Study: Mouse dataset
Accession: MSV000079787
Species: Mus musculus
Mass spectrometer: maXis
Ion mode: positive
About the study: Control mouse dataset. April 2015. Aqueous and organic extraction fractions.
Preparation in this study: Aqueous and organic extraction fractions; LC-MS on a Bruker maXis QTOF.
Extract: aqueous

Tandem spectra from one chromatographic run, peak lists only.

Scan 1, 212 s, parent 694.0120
129.1011:30 159.0768:15 187.0711:20 215.1040:15 217.0815:21 227.0657:69 245.0767:39 258.1057:14 276.1575:14 286.1024:20 288.1177:35 316.1125:100 317.1136:17 387.1485:39

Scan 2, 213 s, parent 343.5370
103.0527:31 115.0848:15 120.0805:100 157.0963:28 172.1073:16 173.1272:84 174.1293:17 175.1184:26 185.0920:17 197.1013:22 201.1229:22 212.1378:23 255.1439:38 272.1716:20

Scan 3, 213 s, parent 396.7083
104.0513:72 110.0699:32 120.0782:32 129.1014:45 141.1031:34 143.1168:100 147.1145:34 159.0960:41 169.0993:32 171.1102:74 186.1230:70 214.1151:36 278.1528:45 285.1562:65

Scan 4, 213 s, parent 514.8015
116.0869:36 120.0798:74 129.1005:40 173.0909:33 173.1273:39 175.1181:46 197.1235:28 255.1411:31 272.1676:43 280.1659:31 417.2393:35 441.2701:69 441.7713:73 514.8016:100

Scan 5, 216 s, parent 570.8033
129.1015:100 130.1042:10 147.1120:7 185.0922:12 201.0864:10 209.0921:8 213.0861:22 215.1373:11 216.1320:9 219.0802:7 226.1195:18 240.1341:13 243.1324:9 244.1294:18

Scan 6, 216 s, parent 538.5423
110.0691:47 120.0789:36 129.1020:38 143.1181:20 147.1141:20 158.0613:22 159.0933:100 160.0971:22 199.1103:21 226.1157:25 229.1560:53 230.1546:19 274.1249:18 351.1266:19

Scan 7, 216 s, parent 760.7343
129.1021:100 147.1125:25 173.0876:19 185.0904:21 213.0852:22 226.1209:45 240.1325:25 244.1310:33 258.1453:19 275.2055:24 415.1725:18 441.2428:17 758.9500:16 760.7361:42

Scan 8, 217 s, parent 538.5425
112.0846:27 116.0675:32 129.0998:35 130.0652:31 130.0853:36 136.0729:45 143.1163:26 159.0904:100 184.0755:32 185.0934:43 195.1081:29 211.1382:31 213.0908:35 229.1534:35

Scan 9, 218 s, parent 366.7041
102.0554:11 110.0705:9 120.0811:36 121.0815:10 129.1009:8 148.0596:8 185.1010:15 201.0869:10 211.1396:11 217.1343:8 253.1651:100 254.1676:17 270.1893:35 271.1948:12

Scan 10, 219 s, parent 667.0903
129.1007:63 130.1051:43 187.0695:49 189.0853:74 197.1240:37 199.0688:36 217.0807:68 227.0639:50 245.0765:45 288.1225:79 316.1104:100 355.1238:43 622.0240:84 623.0272:51

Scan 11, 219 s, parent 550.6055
102.0526:35 120.0795:84 129.0633:29 129.1015:79 130.0480:36 173.0895:45 175.1168:100 201.0852:28 226.1174:39 240.0970:65 244.1304:30 258.1075:31 402.2802:36 531.3272:42

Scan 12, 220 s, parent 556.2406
120.0798:37 129.1003:100 173.1283:26 213.0915:43 226.1209:40 229.1541:25 243.1343:26 278.1459:27 324.1580:31 399.1971:26 425.1925:60 526.2684:26 542.2242:28 556.2407:96

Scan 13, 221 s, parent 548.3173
110.0683:37 112.0369:40 120.0803:79 129.1009:84 147.1117:37 173.0930:38 175.1174:52 187.1061:100 198.0866:40 226.1173:34 240.0979:34 244.1640:49 267.1094:36 341.2184:46

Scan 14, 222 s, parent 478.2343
102.0538:14 120.0802:11 129.1015:100 147.1114:10 173.0907:13 185.0923:10 201.0874:11 209.0905:17 213.0862:28 215.1374:19 226.1181:39 234.1432:20 240.1328:22 244.1296:20

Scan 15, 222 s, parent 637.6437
129.1013:100 130.1036:16 147.1096:14 185.0943:15 209.0914:12 213.0866:28 226.1178:47 234.1427:20 240.1346:17 244.1287:28 344.1260:21 585.2490:12 624.3366:11 637.6469:25

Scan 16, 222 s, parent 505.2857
102.0549:35 110.0709:41 112.0893:29 120.0790:31 129.1005:100 130.0836:29 136.0754:72 159.0890:78 187.1067:34 199.1796:39 215.1416:46 256.0995:29 301.1885:30 343.1752:29

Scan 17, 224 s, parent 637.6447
102.0559:16 120.0778:18 129.1014:100 180.1164:13 185.0917:15 213.0871:41 226.1192:27 234.1429:26 240.1326:19 244.1313:26 344.1255:18 585.2540:17 624.3346:13 637.6443:17

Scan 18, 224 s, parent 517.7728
102.0534:26 110.0732:26 120.0784:27 127.0867:46 129.1000:39 146.0601:35 155.0817:100 169.1327:22 173.1257:21 175.1193:22 185.0966:31 188.0693:23 197.1290:24 255.1597:23

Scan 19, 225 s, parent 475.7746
112.0863:10 120.0790:13 129.1011:100 184.1079:11 185.0927:13 197.1296:11 209.0920:17 213.0860:21 213.1208:21 215.1372:27 226.1173:28 240.1329:22 244.1280:17 362.2363:10

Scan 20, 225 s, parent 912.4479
227.0661:26 227.1050:11 245.0754:24 288.1189:20 316.1128:100 317.1194:15 318.1159:11 387.1503:63 388.1517:15 486.2237:19 503.3151:16 604.3649:16 705.4089:14 912.4547:42

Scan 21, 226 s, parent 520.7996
110.0697:24 120.0783:39 127.0856:56 129.1017:60 136.0746:39 155.0798:100 159.0793:27 169.1326:42 226.1220:27 254.1593:34 284.1637:27 316.1528:25 330.1615:24 498.2765:23

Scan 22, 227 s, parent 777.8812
129.1025:24 133.0609:38 143.1176:23 159.0773:19 187.0686:24 199.0690:25 227.0662:68 245.0791:38 258.1093:26 286.1042:23 288.1203:25 316.1126:100 317.1201:22 387.1512:43

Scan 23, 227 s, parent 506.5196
110.0698:28 129.1001:43 136.0744:100 137.0777:19 147.1096:27 159.0906:40 169.0949:22 171.1147:20 212.0982:43 213.0889:17 215.1366:24 234.1256:18 294.1819:24 315.1653:19

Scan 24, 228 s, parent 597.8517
183.1500:31 195.1142:23 200.1382:62 211.1422:43 228.1327:38 282.1669:46 325.1875:36 330.6927:47 331.1968:41 352.1994:34 379.2198:100 379.7205:72 466.2767:26 563.3271:59

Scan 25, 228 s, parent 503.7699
110.0721:29 120.0800:32 129.1003:50 132.1042:21 136.0743:100 141.1021:23 159.0888:23 187.1465:20 201.1204:21 212.1021:28 245.1258:22 294.1803:28 331.1988:21 359.1744:35

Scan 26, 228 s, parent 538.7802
102.0548:13 104.0510:10 129.1019:100 130.1057:11 173.0916:9 201.0852:9 209.0925:11 213.0868:19 215.1384:24 216.1343:10 226.1177:26 240.1334:17 244.1296:17 344.1278:12

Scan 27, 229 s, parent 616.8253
110.0698:24 129.1014:39 136.0721:23 175.1187:25 197.0930:38 217.0815:52 262.1490:27 312.1189:29 330.1281:22 375.2354:27 441.1679:24 459.1686:33 590.3572:52 616.8215:100

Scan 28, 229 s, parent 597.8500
120.0791:25 129.1023:47 183.1495:22 195.1136:26 200.1394:57 211.1440:36 228.1337:31 282.1671:49 325.1853:40 330.6928:56 379.2203:100 379.7220:43 466.2731:33 563.3270:35

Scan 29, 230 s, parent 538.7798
104.0521:14 120.0800:12 129.1015:100 147.1119:11 157.1330:14 173.0922:10 201.0863:11 213.0859:25 215.1380:23 216.1342:13 226.1185:25 240.1321:23 244.1282:17 344.1286:15

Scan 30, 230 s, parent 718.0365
129.1015:100 159.1113:28 201.1186:14 209.0922:23 213.0862:41 226.1204:47 227.0679:19 240.1335:19 244.1275:25 260.1955:15 284.1481:16 344.1226:25 712.0228:15 718.0356:35

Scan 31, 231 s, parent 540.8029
104.0523:11 120.0808:15 129.1015:100 130.0863:14 157.1334:21 198.1233:12 201.0845:17 209.0907:24 213.0859:25 215.1376:33 226.1169:25 240.1324:14 244.1288:25 456.2125:12

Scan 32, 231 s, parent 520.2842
120.0798:44 129.0657:65 136.0752:34 143.0797:32 212.1326:36 217.1313:34 225.0956:34 226.1161:47 237.1350:54 254.1600:100 263.1407:69 324.1547:37 436.2980:36 511.2653:41

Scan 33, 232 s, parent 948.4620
133.0593:13 227.0646:35 245.0772:25 286.1067:19 288.1198:38 301.1505:28 304.1119:10 316.1139:100 317.1172:18 387.1501:64 388.1510:22 486.2107:13 943.4124:12 948.4636:19

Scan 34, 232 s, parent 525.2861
120.0816:81 129.1013:100 130.0872:53 136.0731:44 147.1116:43 155.0792:82 173.1288:69 182.0915:51 186.1178:56 187.1096:64 201.1261:41 204.1373:43 283.1354:56 311.1730:49

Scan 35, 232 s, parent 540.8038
102.0555:23 104.0523:23 120.0797:24 129.1016:100 147.1139:34 173.0913:23 199.1035:22 201.0852:27 213.0857:37 215.1377:38 216.1352:22 226.1177:35 227.1148:22 240.1333:28

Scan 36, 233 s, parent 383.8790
120.0798:34 141.1014:12 156.1003:27 157.1323:35 183.1132:17 191.1169:11 201.1224:100 202.1247:10 229.1156:19 235.1079:38 263.1021:15 276.1638:10 286.1874:15 347.2025:17

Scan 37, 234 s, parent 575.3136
120.0789:21 157.1327:100 158.1330:24 185.1285:60 201.1229:55 215.1378:25 217.1370:38 229.1183:58 243.1329:24 286.1848:20 300.1525:48 344.1450:30 494.2737:24 575.3140:27

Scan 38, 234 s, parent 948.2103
138.0507:15 183.1486:15 187.1071:15 227.0660:47 228.0730:14 245.0727:27 289.1042:13 301.1563:20 316.1133:100 387.1507:67 388.1544:17 487.2279:16 615.2415:15 946.4835:13

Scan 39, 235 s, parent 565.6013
102.0544:13 120.0803:19 129.1017:100 130.0868:20 185.0915:13 201.0871:15 213.0852:28 214.0903:12 226.1169:33 240.1330:34 244.1299:25 262.1389:25 344.1280:20 409.2037:21

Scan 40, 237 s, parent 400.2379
103.0528:16 115.0841:16 120.0799:100 143.1168:63 157.0962:20 171.1093:22 173.1276:44 175.1171:28 185.0924:29 197.1037:17 201.1221:33 255.1455:42 272.1700:29 392.7423:20

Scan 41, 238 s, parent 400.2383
112.0869:13 120.0805:100 143.1173:43 157.0974:29 158.0930:17 167.0832:13 171.1111:13 173.1284:18 175.1183:20 185.0921:22 197.1030:22 212.1396:14 255.1445:49 392.7442:18

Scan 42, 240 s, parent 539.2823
110.0715:40 120.0794:66 129.1008:100 173.1273:74 183.1464:36 187.1134:48 187.1409:32 195.1155:29 197.1248:83 215.1372:57 343.2361:55 363.0862:31 380.1277:29 456.3169:36

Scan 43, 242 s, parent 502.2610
110.0690:19 120.0818:19 127.0838:20 129.1021:100 136.0738:17 159.0739:16 175.1219:17 185.0919:16 213.0876:16 226.1175:28 255.0639:28 345.1657:17 393.2334:19 400.2199:16

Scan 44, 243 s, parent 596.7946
110.0702:47 120.0818:67 129.1016:50 136.0756:54 146.0636:38 183.1165:45 183.1481:45 200.1418:64 201.1233:61 331.1901:40 371.2245:41 379.2108:42 453.2611:44 596.7915:100

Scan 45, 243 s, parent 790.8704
102.0548:30 116.0671:25 129.0990:38 143.1163:100 171.1146:38 173.1270:30 187.0713:37 199.1096:33 207.1123:32 284.1267:26 300.1471:27 436.2211:28 588.3036:27 695.3484:27

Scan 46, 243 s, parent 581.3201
110.0693:46 120.0813:57 127.0842:32 129.1020:100 155.0797:39 159.1137:42 173.0916:32 185.1638:44 201.1212:38 213.0856:31 217.0856:37 247.1086:37 268.1659:41 302.1537:40

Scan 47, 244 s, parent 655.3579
120.0828:38 129.0995:40 136.0742:37 143.1186:31 158.0878:29 169.1310:25 173.1274:30 200.1391:32 201.1060:38 228.1313:25 229.0975:46 399.2054:43 541.3082:33 584.3381:100

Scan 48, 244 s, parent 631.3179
101.0734:48 110.0708:54 127.0887:53 129.1042:100 130.0494:80 136.0760:56 183.1447:42 197.1265:51 207.1124:97 251.1523:57 284.1199:43 298.1281:59 409.2074:42 522.2645:47

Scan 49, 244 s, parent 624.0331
331.9549:3 393.9718:3 455.9869:3 475.9920:3 477.9887:6 540.0049:11 558.0151:4 622.0287:100 624.0305:2

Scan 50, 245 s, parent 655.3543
110.0700:36 113.0687:38 120.0787:46 129.1007:54 153.1011:30 183.1496:30 187.1054:29 201.1107:46 213.0834:30 229.0995:58 244.1296:32 328.1733:29 541.3024:30 584.3488:100

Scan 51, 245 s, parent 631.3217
110.0685:100 120.0798:59 129.1026:68 159.0912:57 169.1287:55 175.1164:87 201.1230:59 207.1124:81 245.1286:83 256.1232:65 342.1254:64 342.1345:55 374.1612:77 522.2680:86

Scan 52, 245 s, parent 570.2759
120.0816:28 129.1015:100 130.1028:16 161.1285:25 185.0921:16 199.1069:25 201.0869:16 213.0848:21 213.1284:17 227.1012:19 240.1330:23 276.1595:19 391.2046:16 483.5791:16

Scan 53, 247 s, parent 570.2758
110.0716:27 120.0802:54 129.1026:100 130.1041:29 136.0746:39 171.1099:31 175.1181:33 183.1484:53 197.1274:30 199.1077:31 226.1175:51 240.1359:27 373.1847:31 564.2876:27

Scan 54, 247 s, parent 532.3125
120.0791:61 129.1039:92 136.0748:57 201.1234:40 213.0900:67 213.1215:100 217.1320:57 229.1140:38 285.0726:40 310.1772:89 311.1752:47 321.6936:47 391.2391:40 431.2347:61

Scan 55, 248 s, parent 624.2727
331.9531:2 393.9714:4 413.9747:2 415.9725:2 455.9866:3 475.9920:4 477.9883:5 540.0054:13 541.0084:2 558.0126:6 622.0284:100

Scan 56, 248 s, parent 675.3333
110.0700:40 120.0803:46 129.1009:100 136.0723:36 173.1277:39 185.0896:25 201.1207:30 213.0853:25 223.1090:24 226.1193:29 235.1116:25 244.1299:47 255.0610:29 675.3393:45

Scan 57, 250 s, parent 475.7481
110.0731:47 129.1022:33 136.0785:38 143.0818:64 147.1136:30 158.0902:30 175.1161:56 201.1225:100 213.0890:45 229.1189:83 230.1222:31 235.1081:34 243.1360:29 344.1421:33

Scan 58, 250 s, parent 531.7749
110.0703:57 120.0788:34 129.1012:76 143.1147:34 157.1035:32 175.1171:39 213.1212:37 258.1240:33 276.1057:35 277.1178:43 285.0756:100 286.0766:32 310.1735:39 369.7057:32

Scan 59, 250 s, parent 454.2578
110.0696:16 119.0472:15 129.1003:100 136.0743:74 137.0800:27 159.0755:18 192.0990:22 215.1003:20 235.1419:23 237.1206:33 240.1322:24 245.0763:28 330.1431:16 435.2689:19

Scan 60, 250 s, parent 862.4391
120.0819:5 129.1031:5 226.0846:5 258.1372:5 260.1289:5 287.1440:6 302.1437:4 343.1920:5 357.1821:10 358.1736:7 413.1821:5 820.4235:4 844.4457:5 862.4426:100
